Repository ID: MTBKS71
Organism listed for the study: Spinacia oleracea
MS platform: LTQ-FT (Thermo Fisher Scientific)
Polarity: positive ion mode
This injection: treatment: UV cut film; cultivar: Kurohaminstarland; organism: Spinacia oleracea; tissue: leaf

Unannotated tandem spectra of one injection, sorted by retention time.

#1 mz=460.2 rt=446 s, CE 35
279.9,1.00
297.7,0.96
324.5,0.49
288.9,0.43
325.2,0.34
163.0,0.28
245.1,0.25
145.0,0.19
258.8,0.17
342.9,0.11

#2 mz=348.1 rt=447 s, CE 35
136.1,1.00
332.0,0.11
119.1,0.06
333.1,0.02

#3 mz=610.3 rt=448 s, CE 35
448.2,1.00
397.2,0.98
398.3,0.24
577.2,0.24
449.1,0.22
195.2,0.18
365.2,0.15
436.1,0.13
368.2,0.12
236.1,0.09

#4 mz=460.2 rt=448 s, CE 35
279.9,1.00
298.0,0.73
324.9,0.54
297.4,0.33
289.0,0.21
163.1,0.17
324.3,0.15
145.0,0.14
258.8,0.11
288.3,0.09

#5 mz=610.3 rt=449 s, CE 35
448.2,1.00
397.2,0.92
398.2,0.24
449.2,0.23
577.3,0.22
195.1,0.17
365.2,0.14
436.1,0.12
368.2,0.12
236.2,0.10

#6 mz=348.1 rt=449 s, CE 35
136.1,1.00
332.1,0.10
119.1,0.05
333.1,0.02
329.2,0.01

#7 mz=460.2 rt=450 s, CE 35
280.0,1.00
298.0,0.92
324.6,0.61
288.9,0.37
144.9,0.20
258.7,0.19
162.9,0.17
297.2,0.15
270.9,0.11
442.0,0.10

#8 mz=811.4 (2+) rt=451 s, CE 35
736.6,1.00
680.5,0.39
679.8,0.32
666.1,0.22
737.4,0.21
1164.4,0.19
722.6,0.17
788.1,0.17
1165.4,0.15
1222.5,0.11

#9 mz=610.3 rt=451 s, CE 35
448.2,1.00
397.2,0.97
449.3,0.26
398.2,0.26
577.2,0.22
195.1,0.18
365.2,0.13
368.2,0.11
436.2,0.11
236.3,0.10

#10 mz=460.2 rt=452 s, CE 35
297.7,1.00
280.0,0.85
324.7,0.33
288.9,0.29
331.1,0.23
424.6,0.22
163.0,0.21
145.2,0.18
245.2,0.18
330.2,0.15

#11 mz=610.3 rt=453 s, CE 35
397.2,1.00
448.2,0.98
398.2,0.26
449.2,0.22
577.2,0.21
195.1,0.18
365.2,0.12
436.2,0.11
368.1,0.11
236.2,0.10

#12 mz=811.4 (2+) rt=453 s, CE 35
736.5,1.00
680.0,0.76
1164.4,0.22
737.4,0.20
722.6,0.17
1165.4,0.14
665.8,0.14
680.9,0.14
666.4,0.14
1221.6,0.13

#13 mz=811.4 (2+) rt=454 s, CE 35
736.7,1.00
680.1,0.75
737.5,0.37
666.1,0.24
1165.5,0.24
1164.4,0.18
722.7,0.16
788.6,0.16
681.0,0.15
1222.5,0.14

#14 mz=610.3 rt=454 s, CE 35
448.1,1.00
397.2,1.00
449.2,0.25
577.2,0.24
398.3,0.24
195.1,0.17
436.2,0.13
365.2,0.13
368.2,0.10
236.1,0.10

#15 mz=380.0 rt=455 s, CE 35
312.0,1.00
311.0,0.25
310.0,0.07
259.0,0.02

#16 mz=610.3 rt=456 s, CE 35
448.2,1.00
397.2,0.98
398.3,0.26
449.3,0.25
577.2,0.21
195.1,0.17
365.2,0.14
436.1,0.14
368.2,0.11
236.1,0.10

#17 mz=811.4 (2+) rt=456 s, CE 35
736.6,1.00
680.4,0.47
679.7,0.31
737.4,0.23
666.1,0.21
1164.5,0.17
722.6,0.16
1165.5,0.16
788.2,0.14
1222.5,0.12

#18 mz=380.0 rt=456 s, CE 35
312.0,1.00
311.1,0.34
310.1,0.09

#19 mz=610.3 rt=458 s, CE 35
448.2,1.00
397.2,0.92
449.2,0.32
398.2,0.31
577.2,0.19
195.1,0.18
365.2,0.15
436.1,0.12
578.2,0.11
368.2,0.11

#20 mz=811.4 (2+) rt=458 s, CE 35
736.6,1.00
680.1,0.67
666.0,0.22
722.6,0.18
737.4,0.18
1164.4,0.16
1165.5,0.16
788.1,0.15
1222.4,0.11
681.0,0.10

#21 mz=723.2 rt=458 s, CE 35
347.0,1.00
688.3,0.96
202.8,0.59
704.2,0.43
572.2,0.32
589.1,0.27
532.5,0.24

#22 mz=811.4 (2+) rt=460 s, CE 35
736.6,1.00
680.1,0.61
737.5,0.22
681.0,0.20
666.1,0.20
1165.4,0.18
722.7,0.14
1164.4,0.13
788.1,0.13
1222.5,0.11

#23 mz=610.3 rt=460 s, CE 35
448.2,1.00
397.2,0.99
398.2,0.24
449.2,0.24
577.2,0.23
195.2,0.21
436.1,0.14
365.2,0.14
368.1,0.12
236.1,0.10

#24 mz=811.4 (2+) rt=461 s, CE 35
736.8,1.00
680.5,0.98
736.2,0.68
679.8,0.50
666.1,0.40
1164.4,0.34
737.5,0.31
1165.4,0.29
788.2,0.26
723.1,0.23

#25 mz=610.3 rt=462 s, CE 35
448.2,1.00
397.2,0.94
449.2,0.25
398.3,0.22
577.2,0.21
195.1,0.18
365.2,0.14
436.2,0.12
368.2,0.12
578.3,0.09

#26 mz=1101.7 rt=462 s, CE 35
665.2,1.00
647.2,0.24
1043.4,0.21
1083.4,0.19
607.3,0.13
485.3,0.11
892.1,0.08
891.3,0.07
486.3,0.07
339.1,0.05

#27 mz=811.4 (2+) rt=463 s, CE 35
736.6,1.00
680.5,0.49
679.8,0.30
737.4,0.25
666.1,0.22
722.7,0.19
1164.5,0.18
788.1,0.17
1165.5,0.16
1222.5,0.10

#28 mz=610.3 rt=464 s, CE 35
397.2,1.00
448.2,1.00
449.2,0.25
398.3,0.25
577.3,0.22
195.1,0.20
436.1,0.14
365.3,0.14
368.2,0.12
236.2,0.09

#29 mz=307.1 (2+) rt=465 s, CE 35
355.1,1.00
130.1,0.90
298.6,0.88
484.0,0.57
275.6,0.49
269.7,0.33
242.5,0.31
409.1,0.12
538.1,0.11
381.1,0.07

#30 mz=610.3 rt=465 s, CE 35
448.2,1.00
397.2,0.94
449.2,0.21
398.2,0.20
577.2,0.20
195.1,0.16
365.2,0.14
436.1,0.13
368.1,0.12
236.2,0.11

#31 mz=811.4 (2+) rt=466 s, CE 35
736.6,1.00
680.5,0.54
679.8,0.31
666.1,0.28
788.1,0.21
737.5,0.20
1164.4,0.19
1165.5,0.17
723.0,0.12
1221.5,0.09

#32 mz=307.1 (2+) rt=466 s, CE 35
355.0,1.00
298.6,0.96
130.1,0.89
484.1,0.53
275.6,0.46
242.7,0.38
269.6,0.38
538.2,0.14
409.1,0.12
381.0,0.06

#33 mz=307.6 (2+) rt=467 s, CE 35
355.1,1.00
298.6,0.97
130.1,0.97
484.1,0.56
275.7,0.54
269.8,0.40
242.7,0.31
409.1,0.11
538.0,0.11
485.2,0.10

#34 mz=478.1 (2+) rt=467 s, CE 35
613.1,1.00
307.1,0.84
342.5,0.05
324.9,0.03
289.0,0.02
484.2,0.02
460.2,0.02
324.2,0.02
258.9,0.02
354.9,0.02

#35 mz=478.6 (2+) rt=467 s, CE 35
613.1,1.00
307.1,0.79
324.9,0.05
289.0,0.03
484.0,0.02
355.2,0.02
324.3,0.02
163.0,0.01
145.0,0.01
342.9,0.01

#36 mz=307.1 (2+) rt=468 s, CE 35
355.0,1.00
130.0,0.96
298.6,0.93
484.0,0.53
275.6,0.49
242.7,0.34
269.6,0.27
538.1,0.12
409.1,0.10
381.0,0.07

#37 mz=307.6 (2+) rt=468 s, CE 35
298.7,1.00
130.1,0.91
355.1,0.88
484.1,0.58
275.7,0.55
269.7,0.38
242.7,0.32
538.0,0.14
409.1,0.12
356.1,0.10

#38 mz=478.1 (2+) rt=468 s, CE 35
613.1,1.00
307.1,0.65
484.1,0.05
324.4,0.03
162.9,0.03
460.0,0.03
288.8,0.03
413.0,0.03
379.0,0.02
246.7,0.02

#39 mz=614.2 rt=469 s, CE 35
355.1,1.00
484.1,0.78
595.1,0.22
485.0,0.11
356.2,0.11
466.1,0.06
409.1,0.05
596.1,0.04
538.0,0.03
231.1,0.02

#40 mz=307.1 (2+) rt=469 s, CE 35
355.1,1.00
298.6,0.88
130.2,0.85
484.1,0.56
275.6,0.55
242.7,0.32
269.6,0.32
538.2,0.14
409.0,0.12
381.1,0.05

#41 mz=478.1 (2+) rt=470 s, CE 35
613.0,1.00
307.2,0.60
459.8,0.05
484.0,0.04
324.3,0.03
355.0,0.03
270.1,0.02
324.9,0.02
468.6,0.02
466.3,0.02

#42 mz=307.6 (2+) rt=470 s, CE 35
298.7,1.00
130.1,1.00
355.0,0.99
484.1,0.56
275.7,0.52
269.7,0.41
242.8,0.37
356.1,0.15
538.1,0.14
409.1,0.13

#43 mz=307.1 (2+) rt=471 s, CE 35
355.1,1.00
130.1,0.92
298.6,0.90
484.0,0.51
275.6,0.50
269.6,0.39
242.6,0.21
409.1,0.14
538.2,0.13
260.8,0.05

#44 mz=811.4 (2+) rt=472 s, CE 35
736.6,1.00
680.0,0.65
666.1,0.23
1164.4,0.20
681.0,0.15
723.0,0.15
737.4,0.14
788.0,0.14
1165.5,0.13
1221.5,0.10

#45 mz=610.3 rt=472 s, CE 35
448.2,1.00
397.2,0.94
398.3,0.25
449.2,0.23
577.2,0.22
195.1,0.17
436.1,0.15
365.2,0.12
368.2,0.12
578.3,0.09

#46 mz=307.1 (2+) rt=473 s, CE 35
355.1,1.00
130.1,0.92
298.6,0.87
484.1,0.54
275.6,0.41
242.7,0.41
269.6,0.34
538.1,0.13
409.1,0.12
381.0,0.07

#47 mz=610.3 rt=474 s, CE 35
397.2,1.00
448.2,0.95
398.2,0.27
449.2,0.24
577.2,0.23
195.1,0.17
365.3,0.15
436.1,0.12
368.2,0.10
236.2,0.09

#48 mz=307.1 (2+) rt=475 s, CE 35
355.1,1.00
130.2,0.92
298.5,0.79
484.0,0.50
275.6,0.48
269.6,0.33
242.6,0.27
538.1,0.17
409.1,0.12
289.1,0.06

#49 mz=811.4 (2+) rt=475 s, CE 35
736.6,1.00
680.4,0.50
679.7,0.31
666.1,0.25
737.4,0.20
1164.4,0.18
1165.5,0.18
722.8,0.17
788.1,0.15
1222.5,0.10

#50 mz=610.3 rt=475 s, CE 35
448.2,1.00
397.3,0.98
577.2,0.25
398.3,0.21
449.2,0.19
195.1,0.18
365.2,0.15
436.0,0.14
368.2,0.11
236.2,0.09

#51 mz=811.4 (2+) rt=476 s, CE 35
736.6,1.00
680.4,0.62
679.7,0.22
1165.4,0.20
666.5,0.17
737.4,0.16
722.7,0.16
1164.4,0.15
788.5,0.13
1222.4,0.11

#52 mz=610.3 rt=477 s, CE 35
397.2,1.00
448.1,0.97
577.2,0.25
449.2,0.24
398.2,0.23
195.1,0.18
365.3,0.14
436.1,0.13
368.2,0.11
578.2,0.09

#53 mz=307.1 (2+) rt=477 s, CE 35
355.0,1.00
130.1,0.91
298.5,0.86
275.7,0.58
484.1,0.56
242.7,0.33
269.6,0.30
538.0,0.15
409.1,0.13
381.1,0.07

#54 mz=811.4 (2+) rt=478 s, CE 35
736.6,1.00
679.7,0.34
680.3,0.33
666.5,0.18
737.5,0.17
1164.4,0.17
788.1,0.16
722.6,0.16
1165.5,0.15
681.0,0.12

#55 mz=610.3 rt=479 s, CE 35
448.1,1.00
397.2,0.93
577.2,0.25
398.2,0.25
449.2,0.24
195.2,0.18
436.1,0.15
365.2,0.14
368.1,0.12
236.1,0.09

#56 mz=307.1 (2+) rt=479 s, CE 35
355.0,1.00
298.5,0.96
130.1,0.95
484.1,0.62
275.6,0.55
269.6,0.37
242.7,0.34
538.2,0.16
409.1,0.13
381.1,0.08

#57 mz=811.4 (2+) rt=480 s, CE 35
736.6,1.00
680.0,0.62
666.0,0.19
1164.4,0.19
737.5,0.17
1165.4,0.15
723.1,0.14
788.5,0.12
680.9,0.12
1221.5,0.11

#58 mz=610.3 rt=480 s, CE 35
448.2,1.00
397.2,0.95
449.2,0.25
398.2,0.22
577.2,0.21
195.1,0.16
365.2,0.14
436.1,0.12
368.1,0.10
236.2,0.10

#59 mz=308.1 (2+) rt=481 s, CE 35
179.1,1.00
162.2,0.31
130.1,0.26
355.1,0.23
298.6,0.22
233.1,0.19
484.1,0.14
275.7,0.13
244.0,0.10
242.8,0.09

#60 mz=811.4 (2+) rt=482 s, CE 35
736.6,1.00
680.1,0.77
1164.5,0.22
722.7,0.21
737.4,0.19
1165.4,0.16
666.5,0.14
681.0,0.12
665.8,0.12
788.5,0.11

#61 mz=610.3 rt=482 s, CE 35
397.2,1.00
448.2,0.99
398.3,0.24
577.2,0.23
449.2,0.22
195.2,0.18
365.2,0.15
436.1,0.13
368.1,0.09
236.2,0.09

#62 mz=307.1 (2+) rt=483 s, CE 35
355.1,1.00
130.2,0.88
298.6,0.86
484.1,0.52
275.6,0.49
269.6,0.34
242.7,0.29
538.1,0.16
409.1,0.13
289.1,0.06

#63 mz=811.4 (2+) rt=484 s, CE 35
736.6,1.00
680.1,0.65
666.1,0.22
737.4,0.17
1165.4,0.17
680.9,0.16
1164.4,0.16
722.9,0.14
788.1,0.12
793.5,0.11

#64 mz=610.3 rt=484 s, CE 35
448.2,1.00
397.3,0.97
449.2,0.24
577.3,0.23
398.3,0.21
195.1,0.16
365.2,0.16
436.1,0.13
368.1,0.11
578.3,0.09

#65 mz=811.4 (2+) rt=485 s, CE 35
736.9,1.00
680.1,0.94
736.3,0.58
666.5,0.25
722.7,0.23
788.2,0.22
1164.5,0.22
1165.4,0.22
681.0,0.17
1222.5,0.13

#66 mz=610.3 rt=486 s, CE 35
448.2,1.00
397.2,0.98
449.3,0.27
398.2,0.25
577.2,0.23
195.2,0.20
365.2,0.15
436.1,0.13
368.1,0.10
236.2,0.09

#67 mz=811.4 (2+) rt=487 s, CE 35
737.0,1.00
680.1,0.97
736.4,0.48
1165.5,0.34
666.3,0.33
722.7,0.25
1164.6,0.21
788.2,0.20
1222.5,0.19
681.0,0.19

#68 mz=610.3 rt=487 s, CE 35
448.2,1.00
397.2,0.87
449.2,0.27
398.3,0.25
577.2,0.19
195.1,0.16
365.2,0.15
436.2,0.11
578.3,0.11
368.2,0.10

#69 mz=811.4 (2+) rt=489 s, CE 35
736.6,1.00
680.5,0.51
679.8,0.33
666.1,0.23
788.1,0.18
1164.4,0.18
1165.4,0.18
722.7,0.17
737.5,0.16
1221.5,0.11

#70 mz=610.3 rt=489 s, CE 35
448.2,1.00
397.2,0.95
449.3,0.24
398.3,0.24
577.2,0.20
195.1,0.17
368.2,0.12
236.1,0.11
365.2,0.11
436.2,0.10

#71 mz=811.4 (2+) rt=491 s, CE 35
736.9,1.00
680.4,0.66
736.2,0.49
679.8,0.35
666.1,0.31
722.7,0.25
1165.4,0.23
1164.4,0.22
788.1,0.20
1222.5,0.13

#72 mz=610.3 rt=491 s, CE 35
448.2,1.00
397.2,0.96
398.2,0.25
449.2,0.24
577.3,0.22
195.1,0.19
436.1,0.14
365.2,0.13
368.1,0.11
236.1,0.09

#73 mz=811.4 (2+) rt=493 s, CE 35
736.9,1.00
680.1,0.73
736.3,0.34
666.1,0.26
1165.5,0.24
722.7,0.23
788.2,0.20
680.9,0.20
793.4,0.14
1222.5,0.14

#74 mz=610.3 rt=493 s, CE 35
397.2,1.00
448.1,1.00
398.2,0.25
577.2,0.24
449.2,0.24
195.1,0.19
365.3,0.16
436.1,0.13
368.2,0.10
236.1,0.09

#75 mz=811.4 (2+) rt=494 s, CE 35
736.6,1.00
680.0,0.71
1164.5,0.21
722.7,0.20
737.4,0.16
1165.5,0.16
666.5,0.15
788.5,0.14
665.8,0.11
1221.4,0.10

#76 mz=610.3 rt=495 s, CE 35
448.2,1.00
397.2,0.95
398.2,0.27
449.2,0.24
577.2,0.22
195.1,0.20
365.2,0.15
436.1,0.13
368.2,0.11
236.1,0.10

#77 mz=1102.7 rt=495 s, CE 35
666.3,1.00
665.2,0.93
1084.5,0.39
648.4,0.27
1044.2,0.27
486.2,0.26
647.3,0.16
892.2,0.14
339.1,0.12
485.2,0.11

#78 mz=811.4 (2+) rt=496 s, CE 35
736.9,1.00
680.1,0.95
736.3,0.51
788.1,0.26
1164.5,0.25
722.6,0.22
1165.4,0.18
681.0,0.18
666.5,0.18
1221.4,0.17

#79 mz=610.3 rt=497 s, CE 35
397.2,1.00
448.1,1.00
398.2,0.28
449.2,0.26
577.2,0.25
195.2,0.17
365.3,0.14
436.2,0.13
368.2,0.12
236.1,0.10

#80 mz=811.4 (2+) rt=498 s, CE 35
737.0,1.00
736.2,0.79
680.3,0.57
679.7,0.56
1164.5,0.36
666.0,0.32
788.1,0.24
1165.5,0.24
681.0,0.21
723.0,0.18

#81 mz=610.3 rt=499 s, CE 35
448.2,1.00
397.2,1.00
449.2,0.25
398.2,0.23
577.2,0.23
195.1,0.19
365.2,0.15
368.2,0.11
436.3,0.11
236.2,0.09

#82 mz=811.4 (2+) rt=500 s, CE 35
736.6,1.00
680.1,0.61
666.1,0.23
737.5,0.18
1164.5,0.16
680.9,0.15
788.4,0.13
1165.5,0.13
723.0,0.11
1221.5,0.09

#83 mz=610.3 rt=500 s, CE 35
448.2,1.00
397.2,1.00
449.3,0.24
577.2,0.24
398.2,0.23
195.1,0.18
365.2,0.14
436.1,0.13
368.1,0.12
236.3,0.10

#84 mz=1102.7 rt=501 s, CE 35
666.3,1.00
665.3,0.75
1084.4,0.51
648.2,0.33
486.4,0.27
1044.5,0.27
647.2,0.19
485.3,0.15
1043.9,0.14
892.3,0.13

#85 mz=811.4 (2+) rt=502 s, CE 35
736.5,1.00
680.4,0.43
679.7,0.32
666.0,0.21
1164.5,0.19
788.1,0.17
737.5,0.16
1165.5,0.15
1221.5,0.10
722.3,0.09

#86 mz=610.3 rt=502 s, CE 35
397.2,1.00
448.2,1.00
577.2,0.24
398.2,0.24
449.3,0.22
195.1,0.18
365.2,0.15
436.1,0.13
368.2,0.11
236.1,0.09

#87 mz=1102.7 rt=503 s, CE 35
666.3,1.00
665.2,0.75
1084.5,0.41
486.3,0.26
1044.4,0.26
647.3,0.18
648.4,0.17
485.3,0.13
607.1,0.09
892.6,0.09

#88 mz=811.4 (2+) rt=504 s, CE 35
736.6,1.00
680.0,0.73
1164.4,0.21
737.5,0.21
666.1,0.21
1165.5,0.20
722.6,0.18
788.2,0.15
681.0,0.14
1221.5,0.11

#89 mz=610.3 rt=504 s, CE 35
448.2,1.00
397.2,0.98
398.2,0.24
577.2,0.24
449.2,0.23
195.1,0.15
368.2,0.14
365.2,0.14
436.1,0.11
578.3,0.09

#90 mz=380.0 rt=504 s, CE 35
312.0,1.00
311.2,0.46
310.1,0.14

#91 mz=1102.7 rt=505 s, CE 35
666.3,1.00
665.2,0.71
1044.4,0.39
648.2,0.38
1084.5,0.35
486.3,0.22
485.5,0.16
892.4,0.15
647.3,0.14
608.3,0.14

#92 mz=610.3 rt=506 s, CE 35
397.2,1.00
448.2,0.98
577.2,0.25
449.2,0.22
398.2,0.21
195.1,0.18
365.2,0.13
436.2,0.11
368.1,0.11
236.2,0.08

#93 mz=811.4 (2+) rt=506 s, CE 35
736.5,1.00
680.1,0.75
737.3,0.22
666.1,0.21
1164.4,0.19
1165.4,0.17
723.0,0.14
1221.4,0.11
788.5,0.11
680.9,0.10

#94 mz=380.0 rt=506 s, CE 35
311.9,1.00
311.1,0.44
310.0,0.10

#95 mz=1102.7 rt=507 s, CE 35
666.3,1.00
665.4,0.91
1084.6,0.36
648.3,0.35
1044.4,0.34
647.2,0.20
486.3,0.19
892.3,0.12
893.3,0.11
485.3,0.11

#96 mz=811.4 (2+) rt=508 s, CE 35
737.0,1.00
680.1,0.85
736.2,0.36
1165.5,0.22
666.4,0.22
722.6,0.22
1164.4,0.20
681.0,0.18
788.1,0.18
1066.4,0.12

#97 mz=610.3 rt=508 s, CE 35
397.3,1.00
448.2,0.98
398.2,0.23
449.2,0.23
577.2,0.22
195.1,0.17
365.2,0.14
436.0,0.12
578.3,0.10
236.1,0.10

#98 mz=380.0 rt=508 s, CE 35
312.0,1.00
311.1,0.32
309.9,0.08

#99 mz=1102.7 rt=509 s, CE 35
666.2,1.00
665.2,0.62
1084.5,0.44
1044.3,0.42
647.3,0.21
486.2,0.16
648.2,0.15
892.2,0.13
485.3,0.13
339.2,0.09

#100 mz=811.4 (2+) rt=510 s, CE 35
736.6,1.00
680.5,0.50
666.1,0.28
679.7,0.25
1165.5,0.20
737.5,0.19
788.3,0.15
722.6,0.14
1164.5,0.13
793.7,0.09

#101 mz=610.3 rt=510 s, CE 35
448.2,1.00
397.2,0.98
449.2,0.27
398.2,0.25
577.2,0.25
195.1,0.19
365.2,0.16
368.1,0.12
436.1,0.10
578.2,0.10

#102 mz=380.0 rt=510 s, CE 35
312.0,1.00
311.0,0.31
310.0,0.09

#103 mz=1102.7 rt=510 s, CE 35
666.3,1.00
665.2,0.57
1044.4,0.35
1084.5,0.32
648.3,0.22
647.2,0.14
486.2,0.14
485.3,0.13
893.0,0.10
607.3,0.08

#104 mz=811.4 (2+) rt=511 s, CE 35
736.6,1.00
680.4,0.59
737.4,0.29
679.8,0.26
666.1,0.21
722.7,0.18
788.1,0.17
1165.4,0.17
1164.4,0.16
1222.5,0.11

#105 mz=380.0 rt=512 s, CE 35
311.9,1.00
311.0,0.35
310.0,0.10

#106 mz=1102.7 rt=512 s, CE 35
666.2,1.00
665.2,0.53
1084.6,0.26
486.3,0.21
648.2,0.20
1044.3,0.19
647.1,0.17
989.5,0.11
608.4,0.11
607.3,0.10

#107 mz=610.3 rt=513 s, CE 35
397.2,1.00
448.2,0.99
449.3,0.26
398.2,0.25
577.2,0.23
195.1,0.17
365.2,0.16
436.1,0.14
368.2,0.10
236.1,0.10

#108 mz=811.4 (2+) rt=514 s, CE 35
736.6,1.00
680.5,0.54
679.7,0.34
737.4,0.24
666.1,0.24
1164.5,0.22
722.7,0.18
788.1,0.18
1165.5,0.16
1221.5,0.12

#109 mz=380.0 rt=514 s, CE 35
312.0,1.00
311.2,0.39
310.0,0.07

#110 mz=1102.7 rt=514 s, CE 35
666.3,1.00
665.2,0.76
1084.6,0.45
1044.2,0.32
648.2,0.19
485.2,0.16
647.2,0.13
486.2,0.12
608.1,0.11
339.2,0.09

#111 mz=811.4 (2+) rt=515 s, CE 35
736.6,1.00
680.5,0.39
679.8,0.37
666.1,0.24
1164.4,0.21
722.7,0.17
788.1,0.16
1165.5,0.15
737.4,0.13
1221.4,0.11

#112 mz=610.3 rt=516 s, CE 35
448.2,1.00
397.2,0.90
577.3,0.24
398.2,0.22
449.2,0.20
195.1,0.17
365.3,0.15
436.1,0.12
368.2,0.10
236.2,0.10

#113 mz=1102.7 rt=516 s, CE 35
666.4,1.00
665.2,0.84
1044.4,0.44
1084.6,0.33
648.4,0.30
486.3,0.18
647.2,0.15
608.4,0.13
485.2,0.13
339.3,0.10

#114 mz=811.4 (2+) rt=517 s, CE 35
736.6,1.00
680.5,0.48
679.8,0.31
737.4,0.26
666.1,0.24
722.6,0.19
1165.4,0.18
788.0,0.17
1164.5,0.17
1222.6,0.10

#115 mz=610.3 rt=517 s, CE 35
448.2,1.00
397.2,0.94
577.2,0.22
398.2,0.22
449.3,0.21
195.2,0.17
365.2,0.14
436.1,0.13
368.1,0.11
236.2,0.09

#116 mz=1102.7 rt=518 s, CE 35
665.3,1.00
666.2,0.93
1084.4,0.37
1044.3,0.37
648.3,0.30
486.3,0.23
647.3,0.20
485.3,0.14
608.4,0.11
339.1,0.09

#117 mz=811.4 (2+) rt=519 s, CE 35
736.6,1.00
680.5,0.49
679.8,0.30
666.1,0.25
1164.5,0.22
737.4,0.20
1165.5,0.17
788.1,0.15
723.0,0.12
1221.5,0.12

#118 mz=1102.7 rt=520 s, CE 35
666.4,1.00
665.2,0.81
1044.5,0.33
1084.5,0.27
648.3,0.25
647.2,0.21
486.2,0.15
485.4,0.14
487.3,0.10
892.1,0.10
